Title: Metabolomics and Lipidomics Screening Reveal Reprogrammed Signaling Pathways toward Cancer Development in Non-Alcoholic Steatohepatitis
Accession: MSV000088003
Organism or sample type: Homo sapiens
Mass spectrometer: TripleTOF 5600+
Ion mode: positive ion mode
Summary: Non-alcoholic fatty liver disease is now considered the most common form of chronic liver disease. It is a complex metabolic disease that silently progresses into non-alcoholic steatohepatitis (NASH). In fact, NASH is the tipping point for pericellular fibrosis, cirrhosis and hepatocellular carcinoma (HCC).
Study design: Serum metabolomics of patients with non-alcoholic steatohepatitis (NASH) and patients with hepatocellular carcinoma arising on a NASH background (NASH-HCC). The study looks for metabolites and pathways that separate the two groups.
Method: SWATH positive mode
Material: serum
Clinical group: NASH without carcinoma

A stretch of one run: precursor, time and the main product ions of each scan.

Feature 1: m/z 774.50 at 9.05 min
x 743.978, y 29
x 744.477, y 29
x 744.978, y 15
x 752.985, y 43
x 753.481, y 44
x 753.987, y 24
x 755.478, y 19
x 755.813, y 14
x 761.393, y 100
x 761.817, y 18
x 762.151, y 14
x 762.399, y 30
x 763.411, y 19
x 765.442, y 15

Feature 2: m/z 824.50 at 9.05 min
x 798.507, y 27
x 798.845, y 30
x 799.175, y 24
x 799.507, y 58
x 800.013, y 49
x 800.509, y 30
x 808.515, y 100
x 809.021, y 93
x 809.523, y 51
x 810.025, y 25
x 810.503, y 24
x 819.502, y 30
x 820.522, y 29
x 821.512, y 25

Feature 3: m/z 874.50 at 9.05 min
x 853.530, y 30
x 855.046, y 53
x 855.545, y 62
x 856.050, y 37
x 857.334, y 85
x 858.340, y 37
x 860.532, y 86
x 861.530, y 50
x 864.054, y 90
x 864.555, y 100
x 865.054, y 63
x 866.543, y 30
x 872.558, y 42
x 872.883, y 37

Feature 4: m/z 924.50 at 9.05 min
x 902.009, y 29
x 902.509, y 39
x 904.548, y 29
x 905.545, y 33
x 909.566, y 43
x 909.903, y 42
x 910.249, y 36
x 910.576, y 63
x 911.080, y 47
x 911.576, y 42
x 919.586, y 89
x 920.088, y 100
x 920.587, y 66
x 921.088, y 26

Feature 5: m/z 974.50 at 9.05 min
x 949.607, y 13
x 950.576, y 24
x 951.580, y 12
x 957.551, y 18
x 958.039, y 18
x 958.548, y 15
x 964.450, y 15
x 966.112, y 12
x 966.611, y 21
x 967.111, y 12
x 971.379, y 59
x 971.596, y 100
x 972.373, y 37
x 972.599, y 59

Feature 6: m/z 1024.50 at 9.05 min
x 1001.583, y 31
x 1005.084, y 93
x 1005.589, y 100
x 1006.090, y 69
x 1006.583, y 60
x 1009.322, y 45
x 1010.322, y 33
x 1013.078, y 50
x 1013.584, y 67
x 1014.072, y 48
x 1014.588, y 38
x 1015.013, y 30
x 1015.384, y 39
x 1021.636, y 29

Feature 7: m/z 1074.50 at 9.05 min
x 1052.634, y 26
x 1053.136, y 39
x 1053.628, y 28
x 1060.653, y 100
x 1061.125, y 63
x 1061.636, y 78
x 1062.125, y 31
x 1062.638, y 40
x 1064.014, y 31
x 1068.612, y 41
x 1069.122, y 36
x 1069.620, y 28
x 1071.435, y 39
x 1072.441, y 27

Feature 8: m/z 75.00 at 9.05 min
x 53.002, y 17
x 56.051, y 7
x 58.867, y 15
x 59.051, y 100
x 60.047, y 11
x 60.081, y 5
x 61.036, y 25
x 69.046, y 15
x 70.067, y 11
x 72.082, y 7

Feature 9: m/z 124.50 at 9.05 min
x 58.066, y 38
x 59.050, y 31
x 59.073, y 15
x 65.040, y 18
x 70.066, y 14
x 72.082, y 18
x 73.066, y 17
x 86.097, y 11
x 107.087, y 10
x 109.008, y 11
x 114.065, y 11
x 115.060, y 11
x 118.087, y 100
x 121.029, y 10

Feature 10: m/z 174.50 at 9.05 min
x 91.054, y 59
x 93.061, y 51
x 103.037, y 37
x 109.064, y 47
x 124.073, y 47
x 130.065, y 54
x 135.046, y 54
x 135.097, y 39
x 149.023, y 100
x 153.125, y 40
x 162.112, y 95
x 163.040, y 38
x 163.116, y 51
x 170.097, y 62

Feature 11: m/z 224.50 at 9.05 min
x 118.065, y 26
x 130.064, y 32
x 132.080, y 16
x 146.059, y 19
x 149.023, y 31
x 159.086, y 18
x 160.073, y 22
x 165.054, y 29
x 179.071, y 84
x 188.069, y 35
x 193.086, y 100
x 205.156, y 31
x 206.079, y 28
x 221.079, y 22

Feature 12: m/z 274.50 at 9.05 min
x 149.024, y 100
x 150.027, y 9
x 179.070, y 11
x 193.086, y 11
x 205.087, y 7
x 239.092, y 18
